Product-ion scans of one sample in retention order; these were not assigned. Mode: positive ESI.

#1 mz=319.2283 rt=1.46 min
153.1218	4
162.9740	100
163.9760	7
180.9831	19
198.9564	5
203.1469	6
208.9402	4
234.1140	5
238.9162	5
240.9869	64
242.9848	9
252.0361	4
257.9854	4
259.0030	4
264.9557	4
276.9648	4
277.2165	5
281.2371	5

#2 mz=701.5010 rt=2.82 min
154.0910	9
242.0361	8
246.1185	10
256.0644	10
301.0829	8
307.1216	9
400.8065	9
422.9626	8
467.9471	9
473.1405	8
488.5847	8
500.2138	10
500.7258	9
531.2326	9
554.7152	8
630.2620	9
699.8668	8
701.4944	100

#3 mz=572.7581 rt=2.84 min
141.0747	11
150.0907	14
155.0585	12
213.1206	16
270.0966	14
308.1273	18
380.1877	21
433.1650	28
435.1690	12
498.2220	14
564.2935	40
564.7883	32
565.2934	13
569.7417	100
570.2455	58
570.7394	54
571.2501	16
572.7496	25

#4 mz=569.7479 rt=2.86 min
150.0901	14
151.0902	6
223.1080	7
306.1461	4
308.1280	8
380.1544	5
393.1472	5
411.1683	5
420.1872	4
432.6678	7
482.7041	6
491.2118	15
491.7032	6
564.2909	15
564.7911	14
565.2952	5
567.2808	5
569.7427	100

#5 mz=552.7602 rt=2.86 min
112.0758	39
140.0711	35
141.0818	22
150.0920	47
187.1227	18
243.1163	18
380.1823	30
389.1802	32
390.1880	17
420.1902	22
453.2273	17
527.7715	33
535.2770	19
541.7650	86
542.2642	36
542.7679	37
550.7446	19
552.7544	100

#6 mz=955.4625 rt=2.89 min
120.0826	12
150.0896	7
168.1071	8
214.1327	8
243.1130	12
284.1177	7
420.1893	12
472.2231	7
489.4296	8
499.2349	8
587.6495	7
603.5998	7
744.3376	9
768.1000	8
817.4217	9
934.4700	12
943.4532	26
955.4500	100

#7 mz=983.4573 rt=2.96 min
179.0874	12
242.0330	11
243.1146	24
309.1339	11
317.1740	13
501.2068	10
501.7060	11
503.7140	11
606.2578	11
624.8029	10
633.3234	10
676.2895	10
707.2889	10
940.4182	11
943.4460	17
943.5165	13
980.4564	13
983.4457	100

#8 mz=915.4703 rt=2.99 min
120.0798	26
150.0912	48
151.0904	13
159.0991	18
187.1228	37
199.1077	25
215.1156	91
216.1137	13
243.1110	100
244.1113	17
277.1316	13
309.1795	12
326.1487	13
420.1964	36
421.1950	24
552.2880	14
717.3580	31
915.4604	97

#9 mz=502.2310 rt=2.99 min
150.0912	29
179.0926	8
230.0993	8
244.0185	13
289.1093	8
301.1312	8
308.1296	29
309.0847	9
310.1307	10
319.1327	10
374.6868	8
432.1638	8
433.6960	9
479.2228	14
479.7240	12
486.2367	11
495.7369	9
502.2282	100

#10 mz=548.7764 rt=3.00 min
112.0748	18
140.0694	27
150.0903	40
170.0981	24
215.1177	17
223.1093	15
243.1133	23
380.1795	18
389.1821	27
446.2322	34
460.2323	69
460.7357	27
461.2272	20
534.7741	42
535.2742	28
541.7596	28
542.2668	35
548.7718	100

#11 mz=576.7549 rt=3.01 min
150.0918	33
243.1128	17
270.0984	21
279.1057	25
308.1308	22
354.1392	20
400.1548	30
432.6589	15
433.1739	17
483.2105	14
498.2120	30
499.2215	15
553.2191	18
564.2284	17
568.2716	25
573.2527	23
573.7490	25
576.7484	100

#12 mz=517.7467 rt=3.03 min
116.1076	15
181.1294	13
182.1218	12
186.1477	11
199.1431	11
209.1280	22
227.1403	100
228.1404	12
242.0180	33
244.0155	24
502.7455	40
504.2468	14
504.7625	14
509.7861	18
511.2405	14
514.2253	16
514.7207	18
517.7402	19

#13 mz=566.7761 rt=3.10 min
112.0756	14
140.0713	33
140.1074	13
150.0916	15
168.1018	14
170.0965	10
389.1800	13
408.2121	12
420.1911	21
467.2351	15
506.2487	11
506.7496	13
541.7817	23
542.2795	11
555.7751	68
556.2763	47
556.7787	18
566.7700	100

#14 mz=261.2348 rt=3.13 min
134.9561	5
135.8848	5
178.9460	8
180.0045	7
180.9402	5
180.9938	6
182.1147	5
184.0212	6
185.1142	9
203.1351	6
206.9137	5
208.9800	5
218.9734	8
223.0950	7
244.0058	6
245.1481	6
259.2778	7
261.2314	100

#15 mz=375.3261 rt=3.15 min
119.0921	5
127.0280	5
139.1145	5
145.1047	5
161.0957	5
226.2150	8
227.2209	6
239.1493	4
263.1704	5
270.2423	100
271.2449	22
272.2486	5
276.2423	4
284.9732	5
302.1224	5
337.1824	4
348.2200	5
375.3213	45

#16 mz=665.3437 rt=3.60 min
144.0710	8
148.1194	8
283.9561	8
309.8863	9
459.0603	9
489.8651	10
500.1598	9
532.3656	9
537.3502	8
543.8655	9
575.7978	8
576.2946	8
590.8858	11
617.3378	9
637.3358	16
655.7756	9
663.8271	8
665.3346	100

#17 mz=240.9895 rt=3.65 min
122.8990	7
137.0566	6
140.1430	10
144.9874	7
157.0123	6
157.0750	5
162.9740	100
163.1077	5
164.9668	7
165.0988	5
169.1536	8
179.0659	6
179.9645	5
180.9843	21
196.1698	7
200.1677	7
214.0102	6
227.1771	6

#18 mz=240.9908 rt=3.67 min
114.9225	6
134.9781	5
140.1429	12
143.9922	6
149.1336	6
162.9730	100
164.0470	6
164.9713	6
174.1598	7
179.1405	5
180.9840	26
181.9859	5
183.9052	6
200.1677	6
201.8636	7
203.1777	5
212.9924	5
235.0280	5

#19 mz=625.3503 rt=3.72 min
147.1208	8
196.0605	7
214.0685	8
222.2204	16
231.1001	6
235.2169	7
245.1919	7
252.2321	15
324.9081	8
346.1241	8
413.1259	6
579.3362	9
597.3483	16
598.3536	16
599.3483	7
607.3365	21
608.3406	11
625.3453	100

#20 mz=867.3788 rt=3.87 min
71.0628	6
106.9601	6
203.8050	9
226.9581	9
344.4091	5
437.1929	11
452.6947	5
453.1661	100
454.1696	42
455.1658	13
456.1839	8
573.3979	5
630.6757	6
634.7054	6
707.7404	8
719.9060	5
729.2272	6
731.4216	6

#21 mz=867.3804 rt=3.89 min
223.1130	6
226.9493	6
362.9684	6
373.3279	6
436.9969	7
437.1991	10
453.1684	100
454.1729	18
454.3395	6
455.1656	19
466.8194	6
625.1207	6
638.2606	7
646.2851	7
678.2103	6
776.7224	6
817.9390	6
846.3733	7

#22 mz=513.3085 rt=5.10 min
105.0749	9
175.9636	6
176.9500	6
221.2204	8
357.1434	11
370.1546	7
413.2689	7
415.1361	8
429.1404	6
430.1552	7
438.2292	6
447.1572	9
467.1591	7
474.2533	7
474.3313	6
498.0524	6
511.5424	7
513.3038	100

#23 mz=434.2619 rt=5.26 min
98.9824	7
145.0592	6
155.1003	6
221.1392	7
243.1581	6
287.1680	5
323.2561	6
326.2706	9
327.2705	6
357.1421	10
360.1413	5
388.1652	8
389.1414	5
390.1635	6
391.0288	6
414.3171	7
423.2676	11
434.2565	100

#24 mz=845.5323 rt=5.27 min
158.9608	12
186.9184	6
226.9602	13
338.2651	6
357.1413	6
358.9903	6
482.8381	6
512.7401	5
647.3121	8
666.8914	7
702.8038	8
704.8894	6
756.8278	5
841.5457	6
843.9022	6
845.5243	100

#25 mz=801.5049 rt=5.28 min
157.1369	6
175.9555	6
200.1056	7
200.9567	7
226.9551	5
404.9282	6
495.4926	5
534.1852	6
543.6795	6
580.8179	6
602.8168	6
647.4387	6
675.3881	7
676.6454	5
679.7915	6
686.3296	6
730.0228	6
801.4932	100

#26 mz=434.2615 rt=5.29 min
155.1003	3
165.0911	6
177.1111	7
210.1121	4
307.1526	4
326.2663	17
351.1238	4
357.1451	4
367.7067	7
369.1367	9
370.1521	4
373.1816	4
387.1467	6
412.1326	3
414.3074	3
431.2435	5
432.2890	7
434.2571	100

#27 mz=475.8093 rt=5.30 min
106.0728	69
216.1261	64
270.0000	64
276.1631	49
346.2231	95
352.1170	61
355.7286	61
369.1428	69
377.4574	53
387.1501	53
388.1731	62
405.1719	67
410.1678	55
412.2498	64
422.2173	65
425.7046	51
442.7275	51
467.2879	100

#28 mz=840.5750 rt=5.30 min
147.0772	24
201.1176	25
233.1877	40
234.1987	22
336.8976	25
402.2894	23
438.8375	21
527.2349	21
548.8754	24
614.7048	21
701.9865	24
704.6412	26
716.9189	21
740.0534	28
761.6977	24
823.5431	23
836.6450	22
840.5677	100

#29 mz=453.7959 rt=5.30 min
122.0664	74
153.0623	63
177.1137	65
223.0564	65
227.1261	61
232.1049	70
240.1137	58
310.8503	58
321.1841	68
339.2688	100
341.2329	56
372.9279	56
388.1535	64
389.2224	98
389.7126	61
395.0494	63
423.7850	60
445.2835	69

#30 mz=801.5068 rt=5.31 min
216.0997	2
218.9292	2
233.1855	1
287.1949	2
426.0576	1
431.1419	2
559.1431	1
647.0133	1
649.3441	1
677.0804	1
679.9005	1
700.0103	2
719.1639	1
722.8939	1
729.9529	1
758.4000	1
798.5468	1
801.4970	100

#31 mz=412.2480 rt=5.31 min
182.0502	4
205.1425	4
209.1189	4
214.1265	5
230.1231	4
246.1492	4
271.1457	4
274.1426	5
324.3340	4
339.2834	5
356.2129	5
366.9793	4
381.8352	4
403.1600	5
409.2389	13
409.7338	12
410.2357	4
412.2432	100

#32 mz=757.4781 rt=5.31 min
192.9413	3
194.9452	3
288.9108	3
338.2670	5
395.1759	3
446.2729	3
519.7488	3
596.7730	3
619.3664	3
674.7262	3
679.7655	3
700.4685	3
703.9280	4
726.3655	3
744.1356	3
752.6725	3
753.5336	3
757.4708	100

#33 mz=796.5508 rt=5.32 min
121.0655	16
133.0880	14
149.0960	20
220.9273	15
234.1956	20
277.2168	25
279.1675	18
285.2320	14
311.0222	18
446.0879	16
504.7678	16
523.2756	16
540.6951	15
572.9976	15
725.8024	18
744.8958	21
763.7145	21
796.5429	100

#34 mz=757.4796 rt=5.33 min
171.0638	1
186.0840	1
230.1140	1
233.1939	1
297.1550	1
338.2723	1
559.8632	1
571.0744	1
633.3721	1
658.3768	1
662.7398	1
681.7541	1
728.7057	1
737.7430	1
748.7844	1
753.5228	1
754.4916	1
757.4709	100

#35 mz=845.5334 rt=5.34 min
261.1300	1
278.2148	1
331.1723	1
391.8714	1
407.1939	1
461.0875	1
587.6918	2
595.3589	1
614.1667	1
641.7440	2
729.8881	1
732.3851	2
759.4634	1
762.3730	2
801.7462	1
804.2953	1
842.5722	2
845.5217	100

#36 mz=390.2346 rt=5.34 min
149.0241	13
179.0098	8
208.9108	7
209.1122	9
214.9157	8
219.1383	8
220.1263	7
221.1343	9
269.2482	7
274.9868	7
305.2092	8
349.1862	7
371.2232	8
387.2181	14
387.7233	7
388.2300	7
388.2866	8
390.2325	100

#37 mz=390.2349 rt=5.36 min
153.0671	4
155.0606	4
157.0994	4
161.1159	4
165.0872	4
171.0638	4
175.0459	5
228.1408	4
295.8630	6
349.1974	4
364.2317	5
365.2161	4
365.7145	4
373.6929	4
387.2229	16
387.7278	7
388.2213	12
390.2302	100

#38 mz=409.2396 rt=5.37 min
133.0898	19
166.0770	19
184.1128	23
263.1115	19
273.1746	18
281.0960	22
282.9242	17
309.1638	18
309.2137	17
328.2307	19
331.1780	18
345.6880	17
347.0548	23
368.2422	23
375.1909	17
406.1704	19
407.1826	60
409.2350	100

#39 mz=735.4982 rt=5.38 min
128.1113	37
133.0852	70
147.0800	45
165.0964	60
175.0985	46
177.1114	87
221.1364	51
233.1900	63
255.1537	33
277.2184	100
321.2445	67
353.2183	84
453.3190	44
497.3456	32
579.3170	33
624.4181	40
629.4314	34
731.4417	32

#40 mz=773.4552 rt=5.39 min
226.9515	73
277.1028	69
290.9132	55
325.1586	66
407.1866	61
467.1927	64
503.4491	58
572.8207	70
612.8698	75
637.9980	59
642.1015	70
677.8567	73
700.5258	86
729.3960	66
729.4288	100
730.4075	56
733.1711	70
733.9581	75

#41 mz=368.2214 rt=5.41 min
155.0653	5
163.9676	5
164.9297	6
170.9231	5
174.0281	6
175.0324	6
188.1172	6
212.9745	6
249.1177	6
289.1201	5
291.1984	9
302.9080	7
303.1227	5
329.1772	7
365.2079	16
365.7102	21
366.2138	14
368.2173	100

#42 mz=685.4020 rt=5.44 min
107.9647	73
132.9910	77
158.9632	90
209.1581	69
233.1914	67
347.1362	73
355.7920	67
375.9467	85
388.2550	85
389.1692	81
476.1873	100
546.1970	71
621.7009	71
621.8696	73
641.3662	94
680.6109	85

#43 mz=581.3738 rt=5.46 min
112.0475	1
142.0570	1
212.9921	1
218.0701	1
232.0879	1
234.1924	1
243.1214	1
303.1461	1
354.8917	1
420.4971	1
446.8277	1
469.2447	1
470.2348	1
509.2675	1
578.4119	1
579.0599	1
579.2789	1
581.3658	100

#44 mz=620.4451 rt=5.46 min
121.0642	6
121.1008	5
139.9113	5
147.0786	5
149.0896	5
165.0859	5
177.1113	10
209.1221	5
233.1902	13
245.1076	5
259.2027	5
271.1491	5
278.2204	11
506.8218	5
603.4067	32
604.4202	9
605.4161	6
620.4379	100

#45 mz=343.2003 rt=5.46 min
109.1030	53
110.1010	51
145.0567	57
189.0397	67
207.0537	47
218.0977	96
227.1023	68
233.0695	100
233.1003	54
243.0924	57
243.2911	58
259.0822	53
277.1026	54
321.1874	71
322.1262	50
341.2071	53
341.2711	39

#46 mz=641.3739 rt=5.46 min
233.0729	6
235.1649	7
251.0756	8
252.8858	7
278.1010	7
337.1274	8
357.1410	7
362.9337	7
412.8638	6
436.8839	8
448.2170	10
470.1614	7
476.2440	6
573.2926	7
592.4438	8
594.8975	6
637.4605	7
641.3651	100

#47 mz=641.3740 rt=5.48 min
177.1108	4
282.8602	5
343.2092	5
346.8394	5
362.9296	4
365.1966	5
370.8931	5
435.8525	5
478.0650	4
483.1785	4
565.1253	4
574.1453	6
578.6415	4
581.0856	6
597.3243	6
599.3272	6
605.0999	4
641.3665	100

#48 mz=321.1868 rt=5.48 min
141.0718	40
161.0626	50
171.0324	37
176.0714	44
189.0355	43
196.0802	44
207.0450	35
215.1058	34
226.9517	37
233.0733	74
242.2844	100
256.1240	43
267.2400	50
310.0958	35
319.1111	39
319.1431	81
319.1751	44
319.2249	77

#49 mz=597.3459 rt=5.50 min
83.9051	5
115.1079	5
133.0828	5
209.0545	6
235.0977	6
259.0788	4
281.0724	4
313.1771	5
321.1766	5
324.9146	5
328.2269	5
329.2589	5
418.9923	5
473.3513	6
515.7903	6
556.2943	5
595.2449	6
597.3412	100

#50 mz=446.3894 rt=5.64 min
155.0605	13
199.0933	15
201.0751	13
226.9549	18
237.2264	16
299.1721	15
310.3765	18
316.1886	13
319.6662	14
349.1526	16
382.0528	18
406.1382	15
412.7505	16
413.2399	16
425.1833	14
442.1941	24
444.2736	18
446.3877	100

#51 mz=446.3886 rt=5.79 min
158.9656	8
186.0892	8
214.9277	9
288.9408	9
309.1817	9
313.2509	7
347.2471	8
347.9039	8
365.1444	14
383.1609	15
399.2726	8
401.1633	11
401.6582	8
402.1673	13
406.1699	9
442.1920	10
443.3172	8
446.3841	100

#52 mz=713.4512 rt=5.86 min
253.1330	8
277.0336	9
328.8912	9
365.1555	10
385.1794	7
387.1387	8
389.2090	9
432.4200	8
482.7159	9
527.8841	8
560.7870	10
589.9911	9
632.0710	8
643.0913	8
677.0237	8
682.1444	8
711.4174	10
713.4467	100

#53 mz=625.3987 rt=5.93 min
168.9591	10
237.1434	7
258.9025	7
262.1049	6
270.2415	6
349.1299	8
375.2020	9
424.9018	12
428.8672	6
477.0342	6
512.6671	11
515.9935	7
534.2762	7
534.8560	7
544.6953	6
577.8422	9
618.1030	6
625.3923	100

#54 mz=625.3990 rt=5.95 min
155.0654	95
178.9484	84
217.1217	68
242.9310	86
259.1140	66
273.2369	66
289.9398	79
301.2098	91
319.1859	75
363.2863	80
418.8416	79
419.6688	88
424.8867	73
428.8922	91
492.9436	75
580.1938	91
595.8489	100
622.3906	82

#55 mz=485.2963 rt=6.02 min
155.0678	6
165.0934	7
204.0775	7
215.1292	6
258.1505	6
311.2007	7
365.1431	14
371.1631	8
383.1608	9
397.9376	6
406.1721	22
408.6887	6
424.1733	14
482.2952	8
482.7885	6
482.8278	7
483.2820	9
485.2909	100

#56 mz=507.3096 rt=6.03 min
168.9384	54
220.9417	58
257.1347	54
291.2288	47
300.0591	48
433.2472	77
433.2762	56
433.7454	46
444.2313	68
444.2606	52
444.7516	47
459.6821	58
465.1857	48
471.2534	52
496.3250	53
496.8261	100
504.2796	50
505.3199	77

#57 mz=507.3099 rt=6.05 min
209.1151	3
243.1484	3
276.1563	3
290.1702	3
355.2332	3
356.9156	3
372.1633	5
373.8930	3
373.9200	3
444.7774	3
470.0538	3
496.3080	5
497.3246	3
498.5095	3
504.2841	3
504.8287	5
505.3221	4
507.3030	100

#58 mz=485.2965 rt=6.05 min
120.0867	7
133.0841	7
160.0215	7
188.1039	9
193.1155	8
220.9391	8
232.1291	7
265.1623	7
288.9230	7
365.1481	19
366.1541	8
383.1585	12
406.1705	9
411.7568	8
482.4489	7
482.7749	7
482.8224	7
485.2911	100

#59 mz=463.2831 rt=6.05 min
121.0636	5
133.0806	6
165.0885	6
221.1373	5
223.1455	6
231.9108	6
243.9404	5
259.1559	6
310.1664	6
371.7987	5
389.7233	6
406.1665	6
422.9086	5
423.1542	6
441.1564	6
447.2530	5
461.2740	9
463.2769	100

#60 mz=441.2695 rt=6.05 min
127.1401	5
134.0858	5
207.0882	8
229.1068	5
230.1110	6
305.1293	5
318.8557	6
335.0043	8
355.9424	5
371.1627	7
372.2363	5
383.1703	6
400.0172	5
421.6612	5
422.2049	5
438.2538	5
438.7614	6
441.2629	100

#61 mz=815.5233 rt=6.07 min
133.9824	3
140.1377	3
226.9520	4
287.1347	3
311.9359	4
325.1773	3
463.8275	3
472.0242	3
552.5142	3
578.6816	3
591.4901	5
598.2820	3
605.1360	3
691.3241	3
695.0076	4
744.6526	3
812.5694	3
815.5148	100

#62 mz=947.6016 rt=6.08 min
199.0909	6
214.1268	6
291.9468	6
371.1741	6
581.1881	6
607.9298	7
635.2178	6
673.2702	6
707.0427	7
714.3005	7
870.3317	6
898.9806	6
926.0876	7
943.6367	6
944.4744	6
945.0005	9
945.5879	6
947.5878	100

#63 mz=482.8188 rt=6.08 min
97.0320	37
102.0673	40
133.0900	36
135.0534	35
166.0912	38
186.8942	43
191.0416	40
263.8647	38
333.2151	73
353.1849	45
359.1832	38
365.1447	58
371.1653	100
397.2880	39
400.1174	40
474.2957	69
474.8109	45
481.2693	82

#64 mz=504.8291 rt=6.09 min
95.0097	98
133.0900	82
177.1140	88
314.8778	86
319.9445	100
328.3539	94
335.2562	86
349.0790	80
363.1317	80
368.8465	82
370.7103	80
393.1299	86
438.8547	80
440.1481	88
466.2308	92
481.2964	92
494.3333	92
501.3404	96

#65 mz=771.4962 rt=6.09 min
257.1414	2
315.1951	2
391.9422	2
430.9176	2
431.0797	2
459.2688	2
503.3422	2
507.1581	2
611.8311	2
616.7883	3
657.8049	3
673.3515	2
702.2233	2
706.7925	2
707.6500	2
727.2773	2
728.0718	2
771.4865	100

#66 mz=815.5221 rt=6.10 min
107.9668	2
135.0554	3
149.9609	2
158.9608	5
162.0139	3
166.0978	3
170.0528	3
294.9395	2
365.1552	3
403.0160	3
423.8954	2
484.2208	2
525.5861	3
545.6625	2
632.8763	3
704.8098	2
811.5699	3
815.5112	100

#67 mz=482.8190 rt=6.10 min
166.0896	52
233.1338	94
292.2353	43
293.9491	49
311.2046	56
315.1880	53
320.1433	50
374.8864	42
394.2347	46
404.9440	41
408.2226	45
410.7355	47
411.2333	100
411.7324	56
416.5032	54
443.2885	46
462.9697	45
474.8115	59

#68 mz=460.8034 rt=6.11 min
175.0274	60
177.1143	50
181.0017	46
184.0696	47
210.1149	64
235.1328	46
244.1206	46
246.2428	67
259.1206	53
297.1776	49
355.1730	48
386.7392	48
387.2402	64
389.2119	50
417.2021	62
452.2767	100
452.7826	47
459.2346	59

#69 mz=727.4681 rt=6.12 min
177.1108	1
200.1279	1
243.1261	1
246.1145	1
277.1821	1
309.1923	1
315.1693	1
337.1052	1
362.9221	1
441.2999	2
600.3459	1
602.2736	1
612.2833	1
620.1730	2
654.9743	1
721.2112	2
721.4196	1
727.4583	100

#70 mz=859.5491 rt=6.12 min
133.0851	2
221.1341	2
226.9517	4
232.0166	2
266.8985	2
292.2350	2
293.2361	2
297.1684	2
407.1331	2
409.8523	2
537.2383	2
585.7147	2
596.9763	2
779.7519	3
851.6948	3
853.8625	2
855.5966	4
859.5367	100

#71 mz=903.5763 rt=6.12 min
184.0721	3
226.9607	3
230.1077	3
271.0011	3
307.1869	3
372.1705	5
542.0974	3
565.3525	3
628.8666	4
693.0132	3
700.3463	4
811.4839	4
832.4982	4
834.7335	5
873.8672	5
898.5543	3
899.6398	4
903.5651	100

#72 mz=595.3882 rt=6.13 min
135.0530	47
277.0993	47
289.1913	64
360.9268	50
371.1718	100
459.0764	56
467.0892	45
479.1404	55
517.0972	45
538.9973	51
569.2489	54
590.3187	49

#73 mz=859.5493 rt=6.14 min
133.0989	2
175.0905	1
186.0893	2
243.1140	1
248.2109	1
282.9775	1
357.2161	1
396.3157	1
469.8635	1
633.0261	1
651.0231	1
654.7862	1
764.5830	1
784.7953	1
795.7497	1
845.3299	1
855.5993	2
859.5377	100

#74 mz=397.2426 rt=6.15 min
133.0851	37
145.9304	39
183.0745	41
188.0983	48
199.1269	49
267.1621	37
273.1382	36
323.1305	38
331.0923	55
338.9276	55
339.9102	35
349.2157	46
351.1672	44
357.1368	38
394.2819	36
394.7301	89
395.2297	100
395.7216	88

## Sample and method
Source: Cyanobacteria
Instrument: maXis
Preparation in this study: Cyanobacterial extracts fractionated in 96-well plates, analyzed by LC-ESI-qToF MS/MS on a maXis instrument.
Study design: A library of chromatographic fractions from cyanobacteria collections was profiled by LC-MS/MS for molecular networking and natural product discovery. Runs are plate-well fractions plus DMSO and solvent blanks; no treatment comparison is designed.
Sample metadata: method: LC-ESI-qToF MS/MS, maXis
Dataset: Cyanobacteria
